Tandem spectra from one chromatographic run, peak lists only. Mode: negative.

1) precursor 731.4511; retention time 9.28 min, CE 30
Ion m/z,RA
325.203,999
293.177,434
255.232,253

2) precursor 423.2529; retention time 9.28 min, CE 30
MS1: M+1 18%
Ion m/z,RA
255.233,999

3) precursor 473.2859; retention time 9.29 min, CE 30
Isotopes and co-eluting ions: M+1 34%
Ion m/z,RA
473.283,999
205.159,51

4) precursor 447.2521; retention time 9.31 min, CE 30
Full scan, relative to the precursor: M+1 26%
Ion m/z,RA
279.233,999

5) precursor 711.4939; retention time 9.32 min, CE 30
Ion m/z,RA
279.234,999
281.244,748
277.220,487

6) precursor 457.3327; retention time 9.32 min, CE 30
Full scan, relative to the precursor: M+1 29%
Ion m/z,RA
385.315,999
457.333,636
117.034,579
313.257,132
161.025,116
367.300,84
331.266,80
295.247,50
386.448,45

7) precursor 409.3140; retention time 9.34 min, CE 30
Ion m/z,RA
409.313,999

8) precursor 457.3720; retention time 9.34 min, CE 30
Ion m/z,RA
385.314,999
117.034,465
457.374,301
313.258,176
367.303,146
161.025,117

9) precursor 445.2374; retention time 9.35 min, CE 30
Ion m/z,RA
277.217,999
159.657,147

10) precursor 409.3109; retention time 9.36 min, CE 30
Ion m/z,RA
409.313,999

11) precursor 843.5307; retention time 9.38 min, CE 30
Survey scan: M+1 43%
Ion m/z,RA
843.536,999
784.957,55

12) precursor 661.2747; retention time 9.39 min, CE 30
Ion m/z,RA
152.996,999
171.006,882
255.233,626
433.236,436
661.282,356
170.943,203

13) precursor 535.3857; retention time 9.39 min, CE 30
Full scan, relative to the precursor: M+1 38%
Ion m/z,RA
489.383,999
490.986,265

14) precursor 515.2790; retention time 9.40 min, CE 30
Ion m/z,RA
347.259,999
279.234,235
167.008,195
191.056,169

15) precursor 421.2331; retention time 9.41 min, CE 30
Ion m/z,RA
185.022,999
110.985,622

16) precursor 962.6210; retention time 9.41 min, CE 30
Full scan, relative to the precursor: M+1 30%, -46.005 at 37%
Ion m/z,RA
397.135,999
916.603,843
660.375,520
379.128,338

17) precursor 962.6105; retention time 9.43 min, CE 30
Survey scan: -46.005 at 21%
Ion m/z,RA
397.136,999
379.124,778
916.614,606
660.370,586
636.370,500
659.475,327
533.208,212

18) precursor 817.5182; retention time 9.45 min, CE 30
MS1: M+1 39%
Ion m/z,RA
817.516,999

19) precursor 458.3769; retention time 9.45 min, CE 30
Ion m/z,RA
386.318,999
458.377,397
385.313,380
288.499,217

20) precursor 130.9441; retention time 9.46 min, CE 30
Ion m/z,RA
100.934,999

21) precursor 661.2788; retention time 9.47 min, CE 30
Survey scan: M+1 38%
Ion m/z,RA
152.995,999
171.006,638
433.238,400
661.281,340
255.234,241

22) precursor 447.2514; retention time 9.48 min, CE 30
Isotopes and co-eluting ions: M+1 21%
Ion m/z,RA
279.234,999

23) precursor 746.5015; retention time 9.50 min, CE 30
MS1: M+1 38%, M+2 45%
Ion m/z,RA
710.519,999
530.463,515

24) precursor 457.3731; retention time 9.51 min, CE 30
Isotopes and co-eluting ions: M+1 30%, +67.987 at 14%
Ion m/z,RA
385.315,999
457.374,362
313.257,148
117.034,93
367.304,93

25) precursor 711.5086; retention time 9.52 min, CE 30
Ion m/z,RA
281.245,999
279.234,881
277.218,779
280.237,632

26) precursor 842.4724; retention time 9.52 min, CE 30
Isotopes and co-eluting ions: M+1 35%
Ion m/z,RA
130.944,999
100.933,584
603.521,123

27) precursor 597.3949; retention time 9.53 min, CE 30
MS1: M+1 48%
Ion m/z,RA
448.295,999

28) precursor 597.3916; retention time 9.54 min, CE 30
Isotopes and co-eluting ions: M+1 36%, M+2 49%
Ion m/z,RA
145.709,999
308.041,902

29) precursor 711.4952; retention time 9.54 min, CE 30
Ion m/z,RA
281.243,999
277.217,839
711.490,360

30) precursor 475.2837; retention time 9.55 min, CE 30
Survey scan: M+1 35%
Ion m/z,RA
307.264,999

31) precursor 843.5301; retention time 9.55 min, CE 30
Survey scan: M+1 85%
Ion m/z,RA
843.530,999
130.944,104
707.460,81
100.934,75

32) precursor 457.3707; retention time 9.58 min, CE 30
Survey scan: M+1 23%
Ion m/z,RA
385.314,999
457.373,430
313.258,181
331.267,78
367.299,75
263.313,45

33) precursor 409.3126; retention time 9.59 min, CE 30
Ion m/z,RA
409.312,999

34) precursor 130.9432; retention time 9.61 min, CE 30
Ion m/z,RA
100.933,999

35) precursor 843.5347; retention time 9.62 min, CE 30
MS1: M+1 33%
Ion m/z,RA
843.531,999
130.943,91

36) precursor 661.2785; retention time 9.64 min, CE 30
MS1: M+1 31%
Ion m/z,RA
255.235,999
152.995,952
171.005,670
661.275,264

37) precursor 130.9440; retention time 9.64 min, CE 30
Ion m/z,RA
100.933,999

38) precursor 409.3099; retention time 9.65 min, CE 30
Ion m/z,RA
409.312,999

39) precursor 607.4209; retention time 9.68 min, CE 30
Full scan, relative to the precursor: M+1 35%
Ion m/z,RA
310.727,999

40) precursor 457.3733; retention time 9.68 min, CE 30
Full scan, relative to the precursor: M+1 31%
Ion m/z,RA
385.316,999
457.372,331
313.257,184
367.305,57
295.248,46

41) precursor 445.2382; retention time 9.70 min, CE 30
Ion m/z,RA
277.216,999

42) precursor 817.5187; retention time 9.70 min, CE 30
Ion m/z,RA
817.519,999

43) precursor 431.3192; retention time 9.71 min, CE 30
Ion m/z,RA
431.319,999
117.034,817

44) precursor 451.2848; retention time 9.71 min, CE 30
Ion m/z,RA
283.265,999

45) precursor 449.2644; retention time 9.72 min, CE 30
Ion m/z,RA
281.249,999

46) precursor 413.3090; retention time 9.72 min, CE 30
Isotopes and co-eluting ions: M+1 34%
Ion m/z,RA
413.308,999
145.030,554

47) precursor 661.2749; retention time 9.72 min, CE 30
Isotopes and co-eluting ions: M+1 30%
Ion m/z,RA
152.996,999
171.006,699
255.234,502
661.275,296

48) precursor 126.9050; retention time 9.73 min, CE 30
Ion m/z,RA
126.907,999

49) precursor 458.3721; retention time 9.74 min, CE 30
Ion m/z,RA
386.319,999
458.374,659

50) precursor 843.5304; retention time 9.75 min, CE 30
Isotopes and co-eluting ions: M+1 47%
Ion m/z,RA
843.530,999

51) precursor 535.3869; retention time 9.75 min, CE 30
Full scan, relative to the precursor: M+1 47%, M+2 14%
Ion m/z,RA
489.384,999

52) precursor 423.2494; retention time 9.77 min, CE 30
Ion m/z,RA
255.232,999

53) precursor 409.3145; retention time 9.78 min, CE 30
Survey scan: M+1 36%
Ion m/z,RA
409.312,999
297.630,54

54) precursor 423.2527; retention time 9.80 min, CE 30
Ion m/z,RA
255.233,999

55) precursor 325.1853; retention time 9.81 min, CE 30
Ion m/z,RA
183.011,999
325.186,595

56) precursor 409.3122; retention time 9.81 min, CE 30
Ion m/z,RA
409.312,999

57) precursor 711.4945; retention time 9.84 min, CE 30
Ion m/z,RA
277.218,999
280.238,806
279.233,730
112.469,323

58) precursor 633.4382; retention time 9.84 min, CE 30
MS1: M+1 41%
Ion m/z,RA
128.351,999

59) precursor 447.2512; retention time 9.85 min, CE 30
Ion m/z,RA
279.233,999

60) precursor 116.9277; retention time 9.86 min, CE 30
Ion m/z,RA
100.925,999

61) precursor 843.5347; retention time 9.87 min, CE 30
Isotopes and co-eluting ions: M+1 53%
Ion m/z,RA
843.533,999

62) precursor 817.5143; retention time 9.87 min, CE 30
Ion m/z,RA
817.516,999

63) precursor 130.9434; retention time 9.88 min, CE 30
Ion m/z,RA
100.933,999

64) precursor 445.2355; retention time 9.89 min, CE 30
Ion m/z,RA
277.217,999

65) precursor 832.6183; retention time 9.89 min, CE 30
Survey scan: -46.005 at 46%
Ion m/z,RA
786.613,999

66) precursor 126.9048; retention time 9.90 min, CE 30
Ion m/z,RA
126.904,999

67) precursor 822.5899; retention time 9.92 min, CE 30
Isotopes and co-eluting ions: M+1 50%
Ion m/z,RA
786.613,999
822.594,282

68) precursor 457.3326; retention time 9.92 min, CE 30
Ion m/z,RA
385.314,999
457.335,300
313.256,157
367.303,74
179.034,48

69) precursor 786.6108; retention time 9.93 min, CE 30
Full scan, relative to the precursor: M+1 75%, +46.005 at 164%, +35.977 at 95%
Ion m/z,RA
382.332,999

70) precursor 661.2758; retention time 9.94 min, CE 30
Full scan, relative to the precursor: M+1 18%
Ion m/z,RA
171.005,999
152.994,406
255.233,377
279.233,278
433.240,232

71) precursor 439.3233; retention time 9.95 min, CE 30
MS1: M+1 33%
Ion m/z,RA
439.324,999
145.029,239
119.050,135
163.943,53

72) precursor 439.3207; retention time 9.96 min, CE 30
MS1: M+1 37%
Ion m/z,RA
439.322,999
145.028,329
118.042,106

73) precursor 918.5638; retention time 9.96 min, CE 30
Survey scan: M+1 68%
Ion m/z,RA
130.944,999
100.933,558
316.423,148

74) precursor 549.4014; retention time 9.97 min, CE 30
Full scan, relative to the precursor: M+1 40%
Ion m/z,RA
433.350,999
355.777,759

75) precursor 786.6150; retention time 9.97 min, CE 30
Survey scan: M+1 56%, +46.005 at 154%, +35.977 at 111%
Ion m/z,RA
382.335,999
786.615,996

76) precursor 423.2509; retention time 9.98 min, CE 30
Ion m/z,RA
255.232,999

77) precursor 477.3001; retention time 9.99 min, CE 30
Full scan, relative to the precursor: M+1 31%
Ion m/z,RA
309.281,999

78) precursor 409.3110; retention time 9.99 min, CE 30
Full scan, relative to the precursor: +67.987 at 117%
Ion m/z,RA
409.311,999

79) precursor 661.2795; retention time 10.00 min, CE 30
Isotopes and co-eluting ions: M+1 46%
Ion m/z,RA
199.135,999
152.995,942
171.007,687
661.275,441
433.237,406
255.234,375
279.233,297

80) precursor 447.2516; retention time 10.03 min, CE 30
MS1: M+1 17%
Ion m/z,RA
279.233,999

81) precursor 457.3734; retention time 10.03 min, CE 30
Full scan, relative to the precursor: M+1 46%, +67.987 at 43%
Ion m/z,RA
385.314,999
457.373,260
313.259,79
385.732,66
295.242,58

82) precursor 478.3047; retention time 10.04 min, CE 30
Ion m/z,RA
310.283,999
309.282,126

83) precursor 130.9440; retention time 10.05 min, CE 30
Ion m/z,RA
100.933,999

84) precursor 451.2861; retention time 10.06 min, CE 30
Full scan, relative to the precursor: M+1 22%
Ion m/z,RA
283.265,999

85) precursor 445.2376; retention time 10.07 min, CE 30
Ion m/z,RA
277.220,999

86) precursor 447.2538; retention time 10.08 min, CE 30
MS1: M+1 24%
Ion m/z,RA
279.233,999

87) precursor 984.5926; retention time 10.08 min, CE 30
Ion m/z,RA
398.143,999
278.222,887
277.218,837
659.351,828
312.786,300
281.913,246
242.009,241

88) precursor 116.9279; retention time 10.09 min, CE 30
Ion m/z,RA
100.926,999

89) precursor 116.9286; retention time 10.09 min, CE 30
Ion m/z,RA
100.925,999

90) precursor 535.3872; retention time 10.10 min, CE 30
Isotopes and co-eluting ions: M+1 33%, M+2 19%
Ion m/z,RA
489.382,999
456.589,270
411.582,230

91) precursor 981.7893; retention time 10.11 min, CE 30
Ion m/z,RA
277.217,999
397.136,759
379.125,438
657.351,386
675.362,232
415.147,95
935.574,75
235.082,64
287.079,54
179.056,42

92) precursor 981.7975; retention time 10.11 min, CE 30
Ion m/z,RA
277.217,999
397.135,647
379.126,424
657.350,373
675.363,225
415.148,94
935.578,73
235.083,68
287.077,50
305.086,49

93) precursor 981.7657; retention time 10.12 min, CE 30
Ion m/z,RA
277.218,999
397.136,656
657.350,421
379.125,353
675.362,285
415.146,122
935.577,97
235.082,87
305.090,44

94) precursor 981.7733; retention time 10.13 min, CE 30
Ion m/z,RA
277.218,999
397.136,677
379.125,462
657.351,436
675.363,253
415.146,130
235.081,83
935.573,72
287.078,52
305.089,43

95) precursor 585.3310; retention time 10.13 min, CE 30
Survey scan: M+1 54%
Ion m/z,RA
159.084,999

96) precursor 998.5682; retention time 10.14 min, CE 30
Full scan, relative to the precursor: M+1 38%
Ion m/z,RA
772.300,999

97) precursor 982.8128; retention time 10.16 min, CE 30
Ion m/z,RA
277.217,999
397.136,649
379.125,418
278.221,374
398.139,318
658.354,318
676.367,229
657.349,179
936.576,140
415.146,128

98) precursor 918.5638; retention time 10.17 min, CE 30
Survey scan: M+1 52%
Ion m/z,RA
130.944,999
100.933,189

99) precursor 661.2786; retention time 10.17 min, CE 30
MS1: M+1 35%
Ion m/z,RA
199.134,999
171.007,823
433.238,688
152.996,642
255.229,218
133.053,93

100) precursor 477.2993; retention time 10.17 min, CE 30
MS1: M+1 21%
Ion m/z,RA
309.280,999

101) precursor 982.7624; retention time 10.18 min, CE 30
Ion m/z,RA
277.218,999
397.136,764
278.221,535
658.355,380
379.124,379
676.366,329
398.139,310
380.128,231
657.350,191
675.360,171

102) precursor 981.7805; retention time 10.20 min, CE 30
Ion m/z,RA
277.218,999
397.136,656
379.125,393
657.350,388
675.363,252
935.575,101
415.147,96
235.083,59
287.079,52

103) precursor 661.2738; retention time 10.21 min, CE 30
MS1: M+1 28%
Ion m/z,RA
152.996,999
171.005,542
199.133,382
279.234,377
255.234,370
433.236,346
661.278,212

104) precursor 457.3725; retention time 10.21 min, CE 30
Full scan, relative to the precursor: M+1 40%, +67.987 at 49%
Ion m/z,RA
385.315,999
457.371,355
313.259,345
367.304,99

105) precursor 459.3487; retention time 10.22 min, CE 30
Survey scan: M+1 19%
Ion m/z,RA
459.351,999
117.034,673

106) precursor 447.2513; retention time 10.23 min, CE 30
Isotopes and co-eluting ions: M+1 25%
Ion m/z,RA
279.233,999

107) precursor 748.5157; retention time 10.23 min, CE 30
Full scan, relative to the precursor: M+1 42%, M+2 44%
Ion m/z,RA
712.540,999
748.514,208

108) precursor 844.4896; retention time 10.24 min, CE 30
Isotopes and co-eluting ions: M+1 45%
Ion m/z,RA
130.944,999
100.933,473

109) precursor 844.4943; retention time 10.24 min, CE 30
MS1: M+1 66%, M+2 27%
Ion m/z,RA
130.944,999
100.933,411

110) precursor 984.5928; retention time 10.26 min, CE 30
Ion m/z,RA
277.215,999
278.221,807
400.149,442
456.141,209

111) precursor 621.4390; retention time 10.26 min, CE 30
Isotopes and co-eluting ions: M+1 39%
Ion m/z,RA
215.655,999

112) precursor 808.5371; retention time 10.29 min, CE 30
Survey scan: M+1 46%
Ion m/z,RA
192.106,999

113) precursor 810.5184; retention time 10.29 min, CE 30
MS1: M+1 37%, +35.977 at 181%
Ion m/z,RA
400.858,999

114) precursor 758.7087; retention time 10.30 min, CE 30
Ion m/z,RA
712.539,999
532.475,375
550.486,170
179.056,60
101.024,52
119.034,40

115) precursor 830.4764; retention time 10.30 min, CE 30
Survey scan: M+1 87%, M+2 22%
Ion m/z,RA
116.928,999

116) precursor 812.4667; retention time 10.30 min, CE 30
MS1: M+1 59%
Ion m/z,RA
776.441,999
812.465,567

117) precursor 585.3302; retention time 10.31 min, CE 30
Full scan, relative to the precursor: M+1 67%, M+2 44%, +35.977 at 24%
Ion m/z,RA
159.085,999
143.053,43

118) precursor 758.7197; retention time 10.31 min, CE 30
Ion m/z,RA
712.538,999
532.475,355
550.485,171
179.055,65
119.035,62
712.706,48

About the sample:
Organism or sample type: Ipomoea batatas
Instrument: Shimadzu LCMS-9030
Extract: 80% methanol
Material: leaves
Strain: Bellevue
Method: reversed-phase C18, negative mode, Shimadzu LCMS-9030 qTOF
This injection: sample source: leaves Biological Replication
Dataset: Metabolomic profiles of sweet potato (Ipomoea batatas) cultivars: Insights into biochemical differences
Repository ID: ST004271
